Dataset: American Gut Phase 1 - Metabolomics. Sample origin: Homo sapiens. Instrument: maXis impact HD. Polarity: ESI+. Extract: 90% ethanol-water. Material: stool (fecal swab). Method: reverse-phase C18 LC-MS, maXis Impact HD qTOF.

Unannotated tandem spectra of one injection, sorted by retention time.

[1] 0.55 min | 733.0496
* (115.0352,21)
* (137.0445,25)
* (149.0145,31)
* (376.9596,19)
* (377.0088,37)
* (395.4790,21)
* (527.5420,27)
* (552.0199,20)
* (581.5260,27)
* (602.0180,27)
* (622.0258,100)
* (643.9996,29)
* (644.0229,36)
* (645.0094,19)

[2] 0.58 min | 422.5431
* (86.9750,28)
* (149.0141,45)
* (167.0241,37)
* (171.0180,21)
* (191.0478,23)
* (227.2022,21)
* (245.9371,25)
* (254.9832,31)
* (291.1188,26)
* (308.9836,21)
* (376.9515,21)
* (377.0152,100)
* (378.0262,21)
* (386.0200,29)

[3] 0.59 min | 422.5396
* (148.9891,22)
* (149.0171,44)
* (167.0270,40)
* (191.9614,22)
* (212.9111,21)
* (223.0544,24)
* (293.0750,29)
* (353.8370,22)
* (361.0339,26)
* (376.6951,28)
* (377.0155,100)
* (393.8159,21)
* (402.9011,25)
* (403.0740,22)

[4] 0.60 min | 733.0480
* (115.0337,15)
* (167.0261,17)
* (251.9452,14)
* (289.9471,15)
* (338.0291,13)
* (377.0186,66)
* (423.0447,13)
* (455.8452,13)
* (477.9971,17)
* (482.5497,15)
* (497.3629,15)
* (602.0161,16)
* (622.0289,100)
* (644.0136,50)

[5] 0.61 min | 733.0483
* (115.0325,18)
* (347.0934,15)
* (377.0196,44)
* (386.0269,12)
* (474.4844,12)
* (476.9512,14)
* (540.0183,23)
* (573.5461,14)
* (582.0129,14)
* (599.8870,12)
* (622.0241,100)
* (623.0283,15)
* (644.0091,31)
* (645.0115,18)

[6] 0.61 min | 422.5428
* (131.0048,74)
* (149.0099,82)
* (182.0237,29)
* (194.9233,44)
* (224.9640,31)
* (235.1483,30)
* (238.9659,26)
* (320.9300,27)
* (321.1476,35)
* (376.4324,34)
* (377.0289,100)
* (393.9765,33)
* (414.9611,29)
* (415.9842,28)

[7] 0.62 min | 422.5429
* (149.0116,100)
* (167.0190,48)
* (178.9960,33)
* (212.9148,33)
* (214.9971,32)
* (230.1345,33)
* (254.1322,33)
* (256.9462,32)
* (289.0278,30)
* (337.7115,31)
* (343.9981,37)
* (351.9434,52)
* (357.9979,29)
* (386.0201,63)

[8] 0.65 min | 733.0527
* (131.0013,20)
* (149.0184,27)
* (167.0219,14)
* (236.9971,15)
* (349.9638,14)
* (377.0116,30)
* (377.9760,13)
* (386.0284,22)
* (586.8475,13)
* (602.0167,21)
* (622.0242,100)
* (623.0159,16)
* (641.5002,25)
* (644.0114,41)

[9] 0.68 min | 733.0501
* (130.9986,42)
* (150.0079,15)
* (377.0305,22)
* (385.1136,15)
* (466.5076,16)
* (526.3976,17)
* (540.0114,17)
* (602.0204,31)
* (622.0318,100)
* (623.0272,20)
* (638.4369,14)
* (640.9554,15)
* (644.0080,77)
* (716.9950,14)

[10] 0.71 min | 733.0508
* (130.9985,20)
* (149.0101,28)
* (222.9939,10)
* (316.9324,11)
* (337.9956,16)
* (377.0126,48)
* (386.0161,31)
* (540.0198,14)
* (544.4698,13)
* (602.0233,24)
* (622.0305,100)
* (623.0364,24)
* (642.0172,18)
* (644.0113,49)

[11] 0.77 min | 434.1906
* (169.0949,9)
* (201.0751,8)
* (209.2560,10)
* (225.1732,8)
* (229.9552,10)
* (289.1756,9)
* (306.9296,9)
* (315.1530,9)
* (323.1243,15)
* (323.1623,14)
* (336.7937,9)
* (357.0620,11)
* (396.0277,9)
* (434.1921,100)

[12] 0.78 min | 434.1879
* (112.1105,9)
* (155.1137,9)
* (166.0929,9)
* (198.9995,16)
* (200.9950,11)
* (201.0666,13)
* (209.7984,9)
* (272.1175,9)
* (320.0782,9)
* (323.1561,10)
* (332.1354,15)
* (359.9999,9)
* (416.1878,14)
* (434.1912,100)

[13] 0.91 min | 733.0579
* (130.9996,22)
* (149.0134,27)
* (210.9177,13)
* (247.9371,14)
* (377.0161,56)
* (380.0696,12)
* (406.0845,12)
* (446.9390,12)
* (546.1973,14)
* (601.7622,13)
* (602.0240,23)
* (622.0311,100)
* (623.0323,29)
* (644.0095,46)

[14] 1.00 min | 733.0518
* (131.0012,24)
* (149.0123,35)
* (150.0149,12)
* (167.0201,15)
* (311.9837,13)
* (351.1306,12)
* (376.6733,16)
* (377.0172,79)
* (539.9976,17)
* (602.0205,25)
* (622.0272,100)
* (623.0391,27)
* (641.0151,18)
* (644.0117,46)

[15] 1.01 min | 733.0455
* (131.0041,44)
* (349.0027,15)
* (355.9679,14)
* (376.8403,17)
* (377.0170,86)
* (386.0316,14)
* (501.9817,20)
* (540.0109,28)
* (558.0187,20)
* (602.0258,24)
* (622.0349,100)
* (623.0397,32)
* (643.8608,17)
* (644.0057,70)

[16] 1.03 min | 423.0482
* (127.9988,20)
* (130.9987,36)
* (151.0179,21)
* (232.0444,30)
* (234.9080,23)
* (247.0339,20)
* (262.0115,23)
* (298.0346,34)
* (351.9584,28)
* (374.0818,30)
* (376.7654,19)
* (377.0194,100)
* (386.0255,27)
* (392.1125,30)

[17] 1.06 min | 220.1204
* (84.0060,8)
* (86.0953,8)
* (87.0393,7)
* (90.0567,14)
* (90.9775,11)
* (103.0763,10)
* (124.0018,10)
* (134.9593,10)
* (156.1033,9)
* (184.0968,17)
* (185.1296,9)
* (200.9941,12)
* (202.1074,16)
* (220.1204,100)

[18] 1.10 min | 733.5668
* (131.0017,27)
* (149.0128,14)
* (376.9879,20)
* (377.0170,34)
* (377.9890,13)
* (378.0258,18)
* (400.0374,9)
* (506.4994,13)
* (602.0169,13)
* (622.0249,100)
* (623.0261,19)
* (641.0002,15)
* (644.0099,34)
* (649.9977,11)

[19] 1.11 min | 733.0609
* (131.0045,18)
* (149.0091,54)
* (167.0215,14)
* (287.9471,14)
* (341.0471,14)
* (377.0190,78)
* (379.1670,21)
* (540.0201,22)
* (542.0144,14)
* (622.0363,100)
* (623.0328,24)
* (644.0018,35)
* (650.5293,15)
* (689.9628,14)

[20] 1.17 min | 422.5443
* (131.0019,88)
* (136.0737,38)
* (149.0148,100)
* (150.0168,50)
* (153.1000,34)
* (167.0160,67)
* (188.0815,38)
* (209.9918,43)
* (243.9458,91)
* (245.9431,37)
* (247.9270,42)
* (271.9337,41)
* (284.9465,39)
* (377.0238,49)

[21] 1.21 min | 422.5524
* (112.9871,36)
* (118.0020,46)
* (129.9415,43)
* (131.0026,77)
* (132.8567,35)
* (139.0415,54)
* (149.0145,36)
* (328.0098,55)
* (347.1972,38)
* (373.9585,73)
* (374.3531,43)
* (377.0148,100)
* (395.1027,43)
* (401.8168,39)

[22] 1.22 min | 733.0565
* (131.0028,23)
* (149.0083,14)
* (167.0242,20)
* (321.1071,8)
* (377.0207,15)
* (377.2675,10)
* (393.9842,8)
* (397.9688,8)
* (540.0062,9)
* (582.0304,8)
* (602.0264,16)
* (622.0252,100)
* (623.0335,10)
* (644.0081,39)

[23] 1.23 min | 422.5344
* (78.0691,27)
* (131.0007,34)
* (149.0169,62)
* (167.0217,31)
* (174.9652,25)
* (185.0356,27)
* (227.2019,22)
* (327.0405,24)
* (352.9818,23)
* (376.2861,21)
* (377.0133,100)
* (380.1017,28)
* (397.0240,49)
* (408.8550,21)

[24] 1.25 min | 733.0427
* (131.0046,15)
* (149.0177,10)
* (149.9724,9)
* (167.0236,12)
* (206.9669,7)
* (223.0471,11)
* (377.0158,28)
* (418.4171,8)
* (477.9239,7)
* (574.9402,7)
* (622.0286,100)
* (623.0227,12)
* (641.0039,17)
* (644.0117,45)

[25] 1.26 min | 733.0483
* (130.9988,23)
* (149.0127,42)
* (167.0279,14)
* (183.0298,17)
* (376.3898,11)
* (377.0150,30)
* (386.0265,27)
* (477.9902,12)
* (540.0131,19)
* (562.0183,13)
* (602.0228,13)
* (622.0356,100)
* (644.0123,57)
* (645.0103,11)

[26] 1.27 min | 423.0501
* (112.9915,34)
* (149.0121,86)
* (212.9120,48)
* (241.9396,42)
* (245.9357,34)
* (264.9662,44)
* (267.9333,36)
* (290.9632,42)
* (354.8451,52)
* (376.4319,39)
* (376.9791,38)
* (377.0137,100)
* (386.0261,45)
* (402.3925,62)

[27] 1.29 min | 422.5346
* (158.9783,45)
* (245.9336,44)
* (288.9386,38)
* (307.0059,38)
* (311.9417,48)
* (317.2785,38)
* (331.9604,44)
* (377.0292,100)
* (378.0458,47)
* (386.0185,66)
* (396.9970,50)
* (397.0228,42)
* (414.9894,55)
* (419.4857,47)

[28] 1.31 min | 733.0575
* (131.0017,45)
* (149.0104,21)
* (167.0220,24)
* (376.4166,12)
* (377.0233,76)
* (377.4369,11)
* (386.0194,13)
* (387.0148,9)
* (540.0175,18)
* (541.0165,9)
* (602.0281,21)
* (622.0286,100)
* (623.0583,20)
* (644.0108,27)

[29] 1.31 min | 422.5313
* (130.9997,100)
* (149.0089,100)
* (167.0233,66)
* (243.9357,66)
* (244.9273,46)
* (245.9320,45)
* (262.8537,44)
* (268.9262,49)
* (288.9296,44)
* (317.9978,69)
* (322.7299,41)
* (377.0226,46)
* (378.0204,49)
* (386.4713,49)

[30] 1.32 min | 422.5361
* (131.0054,62)
* (149.0146,93)
* (165.9407,43)
* (167.0237,76)
* (262.9597,36)
* (292.9532,46)
* (357.0180,43)
* (377.0257,100)
* (379.2497,38)
* (386.0216,80)
* (395.0414,69)
* (397.9876,42)
* (401.1187,38)
* (402.4083,39)

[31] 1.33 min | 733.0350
* (115.0316,11)
* (131.0040,26)
* (149.0145,17)
* (167.0249,24)
* (377.0142,37)
* (385.4592,10)
* (386.0286,23)
* (393.9673,13)
* (540.0007,14)
* (602.0283,14)
* (622.0295,100)
* (644.0099,61)
* (645.0176,27)
* (698.0024,12)

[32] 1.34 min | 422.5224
* (149.0129,100)
* (151.0039,25)
* (167.0250,44)
* (210.9280,28)
* (228.9115,25)
* (245.0009,27)
* (245.9315,39)
* (276.9822,30)
* (294.0328,28)
* (301.8538,30)
* (307.9938,35)
* (376.7274,27)
* (377.0118,43)
* (379.8855,31)

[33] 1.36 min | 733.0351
* (149.0147,34)
* (167.0224,16)
* (309.9511,11)
* (377.0176,60)
* (423.0491,10)
* (515.3961,10)
* (540.0046,13)
* (582.0170,10)
* (602.0233,21)
* (622.0297,100)
* (623.0349,17)
* (641.0027,11)
* (644.0184,27)
* (650.0087,14)

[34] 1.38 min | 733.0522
* (115.0356,11)
* (130.9999,10)
* (167.0223,11)
* (333.1985,10)
* (340.6726,12)
* (377.0183,23)
* (386.0168,23)
* (475.9825,11)
* (582.0189,17)
* (603.0326,17)
* (622.0225,100)
* (623.0199,10)
* (640.9943,11)
* (644.0081,32)

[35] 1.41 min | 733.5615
* (130.9995,12)
* (149.0141,35)
* (167.0243,15)
* (318.0126,10)
* (377.0193,43)
* (386.0177,10)
* (397.0272,14)
* (416.9758,12)
* (423.0012,10)
* (475.9995,12)
* (602.0135,17)
* (622.0309,100)
* (623.0308,42)
* (644.0111,52)

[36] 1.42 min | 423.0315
* (112.9953,49)
* (130.9985,69)
* (149.0129,72)
* (149.9505,46)
* (167.0224,100)
* (247.9308,61)
* (259.0669,49)
* (286.9418,54)
* (297.9893,48)
* (367.9731,45)
* (376.2985,51)
* (377.0167,69)
* (394.9694,57)
* (413.9798,82)

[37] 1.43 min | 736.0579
* (115.0392,14)
* (131.0031,14)
* (167.0233,25)
* (223.0569,11)
* (299.1100,12)
* (377.0168,87)
* (393.9620,12)
* (397.0315,15)
* (455.9921,15)
* (602.0157,18)
* (622.0265,100)
* (623.0282,25)
* (641.0047,19)
* (644.0096,48)

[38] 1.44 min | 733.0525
* (130.9981,18)
* (149.0153,15)
* (162.1295,12)
* (167.0274,20)
* (375.0185,11)
* (377.0175,62)
* (386.0247,15)
* (540.0004,12)
* (558.0171,9)
* (602.0201,21)
* (622.0240,100)
* (623.0302,34)
* (643.6375,10)
* (644.0126,44)

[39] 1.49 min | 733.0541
* (131.0024,23)
* (149.0116,9)
* (247.9297,8)
* (248.9751,6)
* (376.7640,6)
* (377.0166,38)
* (395.9664,8)
* (478.9911,8)
* (539.9983,9)
* (582.0270,6)
* (602.0271,8)
* (622.0289,100)
* (642.0081,7)
* (644.0109,35)

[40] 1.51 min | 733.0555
* (98.9743,6)
* (131.0028,11)
* (134.9932,5)
* (149.0138,22)
* (162.9684,7)
* (167.0211,15)
* (284.8811,5)
* (290.0143,6)
* (377.0084,37)
* (540.0074,13)
* (582.0186,5)
* (622.0291,100)
* (623.0327,12)
* (644.0150,28)

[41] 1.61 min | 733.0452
* (115.0353,16)
* (131.0003,14)
* (167.0175,14)
* (223.0519,11)
* (336.8691,11)
* (376.4246,11)
* (377.0152,81)
* (413.9776,16)
* (540.0040,13)
* (602.0065,14)
* (622.0333,100)
* (623.0361,25)
* (641.0046,17)
* (644.0121,74)

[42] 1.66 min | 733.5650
* (131.0022,48)
* (149.0110,17)
* (151.0102,15)
* (167.0244,47)
* (377.0172,66)
* (379.0298,20)
* (386.0251,18)
* (495.3198,16)
* (540.0031,28)
* (602.0254,40)
* (622.0314,100)
* (623.0320,20)
* (640.9924,16)
* (644.0093,74)

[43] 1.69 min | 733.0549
* (131.0013,37)
* (149.0114,31)
* (247.9396,20)
* (377.0195,80)
* (393.9645,22)
* (415.4621,15)
* (538.2574,13)
* (540.0026,17)
* (556.9619,14)
* (582.0306,15)
* (599.9574,13)
* (622.0250,100)
* (623.0317,48)
* (644.0084,49)

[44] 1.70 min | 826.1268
* (188.0685,30)
* (205.0964,8)
* (290.9291,7)
* (330.9153,7)
* (371.9626,7)
* (418.9756,10)
* (491.8440,8)
* (501.9062,10)
* (539.9985,7)
* (578.0066,9)
* (621.9526,13)
* (622.0284,100)
* (623.0378,21)
* (625.0937,7)

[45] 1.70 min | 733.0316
* (130.9981,11)
* (149.0117,36)
* (167.0235,14)
* (374.6656,9)
* (377.0150,66)
* (381.9473,13)
* (440.9079,11)
* (530.7832,9)
* (540.0263,11)
* (602.0220,11)
* (622.0284,100)
* (623.0275,13)
* (644.0083,17)
* (645.0328,10)

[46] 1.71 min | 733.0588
* (131.0021,15)
* (149.0110,11)
* (167.0214,8)
* (354.9197,6)
* (376.7434,8)
* (376.9643,8)
* (377.0194,34)
* (411.7197,6)
* (535.4931,6)
* (622.0285,100)
* (622.9841,9)
* (623.0378,14)
* (644.0159,13)
* (645.0022,10)

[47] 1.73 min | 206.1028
* (115.0516,5)
* (118.0658,14)
* (130.0496,5)
* (130.0661,4)
* (142.0667,4)
* (143.0783,8)
* (144.0414,5)
* (144.0777,5)
* (146.0603,46)
* (155.0568,3)
* (159.0875,4)
* (170.0602,10)
* (188.0721,100)
* (189.0760,18)

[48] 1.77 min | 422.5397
* (98.9745,23)
* (100.9913,27)
* (119.0035,25)
* (149.0164,93)
* (167.0229,100)
* (229.9246,29)
* (246.9196,24)
* (247.9467,27)
* (255.2289,31)
* (263.9469,26)
* (336.9495,26)
* (351.9551,24)
* (356.2265,29)
* (375.0412,26)

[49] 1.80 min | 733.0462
* (131.0016,8)
* (149.0115,12)
* (167.0170,9)
* (377.0223,33)
* (386.0136,14)
* (403.0642,7)
* (487.0454,8)
* (541.0046,8)
* (602.0112,9)
* (622.0299,100)
* (623.0358,20)
* (641.0104,8)
* (641.5135,8)
* (644.0078,15)

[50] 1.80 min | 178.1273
* (119.0500,100)
* (131.0002,83)
* (132.0024,29)
* (136.9322,17)
* (138.9506,20)
* (149.0061,23)
* (155.9750,64)
* (167.0216,64)

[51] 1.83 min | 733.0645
* (98.9790,14)
* (131.0017,23)
* (149.0148,52)
* (167.0223,15)
* (168.0290,14)
* (212.9109,11)
* (252.9409,13)
* (386.0250,15)
* (393.9738,29)
* (602.0109,11)
* (621.9102,12)
* (622.0280,100)
* (623.0757,12)
* (644.0154,52)

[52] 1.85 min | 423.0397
* (100.9912,19)
* (131.0018,55)
* (132.9950,22)
* (149.0136,60)
* (167.0259,46)
* (172.9655,20)
* (191.9011,21)
* (229.9208,19)
* (289.9457,24)
* (291.0302,19)
* (330.9552,22)
* (377.0201,100)
* (386.0386,23)
* (396.8992,19)

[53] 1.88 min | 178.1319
* (84.9553,24)
* (91.0530,84)
* (114.9771,54)
* (119.0471,91)
* (137.0081,32)
* (140.0576,53)
* (144.0471,31)
* (149.0136,100)
* (154.9856,31)
* (155.9906,50)
* (160.0771,46)
* (167.0179,24)
* (168.0259,47)
* (172.0324,24)

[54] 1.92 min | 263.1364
* (80.9475,3)
* (86.0941,5)
* (87.0891,5)
* (174.8749,7)
* (213.9799,3)
* (220.0861,4)
* (228.0536,3)
* (242.9306,4)
* (245.0959,5)
* (245.2436,5)
* (261.1300,100)
* (261.1692,6)
* (263.1358,49)

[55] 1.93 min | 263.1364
* (86.0957,3)
* (121.0631,3)
* (121.0990,3)
* (150.0535,3)
* (161.0757,2)
* (170.9242,3)
* (188.0994,3)
* (201.0413,3)
* (260.2146,3)
* (261.1306,100)
* (263.1339,29)

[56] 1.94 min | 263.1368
* (87.0989,2)
* (112.0279,3)
* (169.0031,3)
* (175.1222,3)
* (181.0182,3)
* (219.0827,3)
* (247.0715,2)
* (261.1311,100)
* (263.1344,22)

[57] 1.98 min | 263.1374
* (122.0736,2)
* (144.0497,2)
* (164.0889,2)
* (205.0182,2)
* (261.0847,4)
* (261.1309,100)
* (263.1350,26)

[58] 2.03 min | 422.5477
* (98.9768,28)
* (131.0010,100)
* (149.0168,54)
* (167.0196,32)
* (188.0034,27)
* (197.0481,30)
* (212.9123,31)
* (223.0411,30)
* (237.0830,28)
* (243.1184,32)
* (294.9432,40)
* (327.1482,28)
* (331.9576,35)
* (377.0269,91)

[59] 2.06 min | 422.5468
* (131.0016,100)
* (149.0148,100)
* (149.0464,60)
* (167.0226,91)
* (174.9744,59)
* (223.0485,52)
* (290.9954,59)
* (373.1265,55)
* (376.0011,62)
* (377.0132,97)
* (386.0203,66)
* (388.4650,57)
* (397.9612,66)
* (403.3119,55)

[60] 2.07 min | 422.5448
* (131.0014,94)
* (136.0782,46)
* (160.0978,46)
* (163.0054,43)
* (167.0171,49)
* (172.9644,42)
* (181.0929,46)
* (212.0083,42)
* (247.9309,74)
* (299.7031,69)
* (376.2852,51)
* (376.8855,49)
* (377.0173,100)
* (377.0486,50)
